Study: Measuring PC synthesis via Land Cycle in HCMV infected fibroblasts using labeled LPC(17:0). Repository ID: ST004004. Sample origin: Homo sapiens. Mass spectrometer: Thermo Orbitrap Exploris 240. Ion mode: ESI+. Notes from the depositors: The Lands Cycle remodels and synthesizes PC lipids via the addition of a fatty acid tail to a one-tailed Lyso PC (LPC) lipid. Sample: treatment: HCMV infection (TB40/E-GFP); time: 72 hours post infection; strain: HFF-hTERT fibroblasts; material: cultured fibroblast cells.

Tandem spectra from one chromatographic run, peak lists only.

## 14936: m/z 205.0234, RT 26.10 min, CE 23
mz,intensity
88.978,21
116.061,10
122.889,10
161.057,9
188.023,9
205.023,100

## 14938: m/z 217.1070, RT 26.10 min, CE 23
mz,intensity
92.880,22
115.870,22
135.059,22
155.070,43
182.820,25
209.011,26
217.106,100

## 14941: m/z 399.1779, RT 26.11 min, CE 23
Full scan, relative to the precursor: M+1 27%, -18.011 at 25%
mz,intensity
99.995,2
103.953,2
136.176,2
136.830,2
141.837,2
184.029,2
386.337,2
399.178,100

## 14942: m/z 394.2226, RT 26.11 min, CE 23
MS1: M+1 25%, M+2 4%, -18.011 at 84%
mz,intensity
51.988,85
69.389,84
99.164,100
128.308,92
148.103,93
244.409,94
252.596,93

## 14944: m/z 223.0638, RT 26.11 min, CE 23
mz,intensity
70.051,14
96.030,14
200.935,12
223.064,100

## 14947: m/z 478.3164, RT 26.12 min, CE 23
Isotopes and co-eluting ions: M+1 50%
mz,intensity
58.077,87
117.996,100
325.703,77
385.143,79

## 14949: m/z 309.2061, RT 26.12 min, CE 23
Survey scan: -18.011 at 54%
mz,intensity
120.164,90
200.938,87
213.863,85
237.735,100
270.723,97
296.958,85

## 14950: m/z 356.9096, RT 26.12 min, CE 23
mz,intensity
52.018,75
103.969,81
114.903,78
231.923,82
287.006,100

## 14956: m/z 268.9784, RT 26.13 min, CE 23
mz,intensity
59.886,88
137.166,100
191.952,94
206.050,84

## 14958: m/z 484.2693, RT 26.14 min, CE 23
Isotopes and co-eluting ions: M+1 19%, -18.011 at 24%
mz,intensity
63.028,36
67.978,39
83.948,31
202.065,61
212.963,36
282.267,36
484.274,100

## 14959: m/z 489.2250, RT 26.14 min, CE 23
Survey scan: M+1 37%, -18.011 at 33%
mz,intensity
71.903,9
82.056,7
99.922,7
332.174,7
401.174,7
419.702,8
475.769,9
489.225,100

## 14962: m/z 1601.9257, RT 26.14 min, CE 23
mz,intensity
164.986,91
230.527,80
382.356,85
608.222,91
806.511,91
852.873,88
1216.885,83
1316.960,100

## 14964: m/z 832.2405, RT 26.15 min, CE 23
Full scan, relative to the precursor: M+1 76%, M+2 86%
mz,intensity
106.006,8
107.967,11
167.839,7
239.095,11
248.055,8
281.052,15
299.062,26
338.809,9
355.070,100
427.968,10
429.091,10
748.351,8

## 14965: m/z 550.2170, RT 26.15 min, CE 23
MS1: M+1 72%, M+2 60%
mz,intensity
87.470,100
100.047,97
113.736,93
129.789,99
141.150,89

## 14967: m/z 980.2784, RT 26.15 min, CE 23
mz,intensity
217.024,93
262.247,86
337.397,100
427.004,93
869.166,91
977.942,89

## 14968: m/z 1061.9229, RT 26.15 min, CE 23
mz,intensity
295.348,88
433.660,89
534.896,100
556.551,93
620.395,99
736.232,98

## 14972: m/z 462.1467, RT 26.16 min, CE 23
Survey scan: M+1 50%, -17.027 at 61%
mz,intensity
54.921,94
69.049,87
93.028,87
100.042,94
304.046,100
426.892,95

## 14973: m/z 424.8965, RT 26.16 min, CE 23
mz,intensity
174.893,50
202.089,100
202.208,51
246.181,49
304.771,50
334.022,50

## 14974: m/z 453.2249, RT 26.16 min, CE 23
mz,intensity
100.032,33
142.857,36
182.922,34
309.087,35
453.224,100

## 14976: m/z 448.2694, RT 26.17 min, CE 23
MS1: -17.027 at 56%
mz,intensity
59.893,100
182.051,89
301.915,78
346.085,92

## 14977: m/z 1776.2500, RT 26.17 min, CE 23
mz,intensity
179.895,98
260.072,99
294.241,84
298.785,78
348.244,96
543.756,91
773.948,87
847.267,100
920.690,94

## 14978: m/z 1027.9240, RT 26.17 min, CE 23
mz,intensity
107.966,84
138.876,100
152.986,83
155.940,79
192.967,98
239.130,94
362.176,91

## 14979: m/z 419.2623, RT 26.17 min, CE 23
mz,intensity
67.031,56
88.978,75
152.953,55
202.066,100
383.204,59
383.241,57

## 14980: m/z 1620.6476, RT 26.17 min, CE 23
mz,intensity
185.564,60
202.089,100
277.963,61
282.264,61
313.493,66
538.993,61
621.264,69
716.876,62
802.549,62
1117.915,61

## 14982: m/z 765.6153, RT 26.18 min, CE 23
mz,intensity
112.087,17
184.073,100
203.085,33
224.259,19
232.005,17
260.129,22

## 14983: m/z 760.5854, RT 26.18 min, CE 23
mz,intensity
80.948,19
149.045,15
184.074,37
221.084,18
281.052,20
283.049,24
299.062,100
300.062,32
301.060,53
343.018,13
355.070,26
356.072,30
357.068,32
359.030,25
360.029,11
361.027,24
415.036,22
416.038,24
417.034,32
429.091,22
430.091,26
431.088,40
503.109,21
504.109,17
505.106,54
552.600,14
673.710,12
707.661,12

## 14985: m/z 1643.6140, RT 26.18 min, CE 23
mz,intensity
156.979,60
202.089,100
400.635,73
629.094,72
995.260,79
1196.636,70

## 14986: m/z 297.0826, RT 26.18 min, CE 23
mz,intensity
71.067,86
103.867,100
204.018,88

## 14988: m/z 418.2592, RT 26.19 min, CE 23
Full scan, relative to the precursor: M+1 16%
mz,intensity
50.558,81
51.059,91
51.256,82
54.346,91
87.251,93
133.226,91
168.783,97
170.394,81
170.572,83
192.801,100
245.375,84
264.598,76
267.359,84

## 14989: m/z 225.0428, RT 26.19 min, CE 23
mz,intensity
55.937,71
74.895,81
76.954,92
90.034,73
179.018,70
183.118,71
225.043,100
